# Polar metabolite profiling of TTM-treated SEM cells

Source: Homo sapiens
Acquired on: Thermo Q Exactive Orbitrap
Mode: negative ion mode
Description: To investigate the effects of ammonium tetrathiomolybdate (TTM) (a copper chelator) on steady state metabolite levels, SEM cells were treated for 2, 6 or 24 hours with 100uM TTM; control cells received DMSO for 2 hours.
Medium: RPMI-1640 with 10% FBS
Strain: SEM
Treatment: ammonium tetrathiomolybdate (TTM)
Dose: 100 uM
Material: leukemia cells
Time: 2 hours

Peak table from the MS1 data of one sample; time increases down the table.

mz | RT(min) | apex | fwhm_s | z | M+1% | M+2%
436.077 | 7.01 | 2.6e5 | 21 | - | - | -
307.066 | 7.03 | 2.7e6 | 28 | 1 | 15 | -
350.078 | 7.03 | 4.9e5 | 21 | - | - | -
240.051 | 7.03 | 4.0e5 | 36 | - | - | -
220.082 | 7.03 | 3.5e5 | 23 | - | - | -
290.068 | 7.03 | 2.9e5 | 20 | - | - | -
268.045 | 7.03 | 2.7e5 | 16 | - | - | -
393.047 | 7.03 | 2.4e5 | 12 | - | - | -
359.062 | 7.05 | 2.8e6 | 22 | 1 | 18 | -
289.056 | 7.05 | 2.2e6 | 38 | - | - | -
189.040 | 7.05 | 1.7e6 | 25 | - | - | -
309.082 | 7.05 | 1.4e6 | 21 | - | - | -
286.919 | 7.05 | 9.0e5 | 40 | - | - | -
335.078 | 7.05 | 7.1e5 | 24 | - | - | -
389.072 | 7.05 | 6.3e5 | 21 | - | - | -
391.088 | 7.05 | 5.3e5 | 28 | - | - | -
441.088 | 7.05 | 4.2e5 | 23 | - | - | -
387.056 | 7.05 | 4.1e5 | 38 | - | - | -
315.035 | 7.05 | 3.8e5 | 29 | - | - | -
260.077 | 7.05 | 3.3e5 | 28 | - | - | -
275.077 | 7.05 | 3.2e5 | 20 | - | - | -
298.056 | 7.05 | 2.8e5 | 17 | - | - | -
365.089 | 7.05 | 2.8e5 | 13 | - | - | -
302.059 | 7.05 | 2.5e5 | 9 | - | - | -
423.077 | 7.05 | 2.4e5 | 8 | - | - | -
325.997 | 7.05 | 2.3e5 | 10 | - | - | -
111.045 | 7.05 | 2.1e5 | 12 | - | - | -
593.958 | 7.07 | 1.7e6 | 22 | 1 | 25 | 19
152.995 | 7.07 | 1.6e6 | 15 | - | - | -
347.061 | 7.07 | 1.1e6 | 28 | - | - | -
214.035 | 7.07 | 8.0e5 | 20 | - | - | -
257.030 | 7.07 | 6.2e5 | 14 | - | - | -
243.050 | 7.07 | 5.4e5 | 44 | - | - | -
200.056 | 7.07 | 5.0e5 | 43 | - | - | -
109.029 | 7.07 | 3.3e5 | 41 | - | - | -
213.051 | 7.07 | 2.9e5 | 20 | - | - | -
248.049 | 7.07 | 2.7e5 | 15 | - | - | -
421.062 | 7.07 | 2.7e5 | 17 | - | - | -
461.073 | 7.07 | 2.4e5 | 8 | - | - | -
302.051 | 7.07 | 2.4e5 | 19 | - | - | -
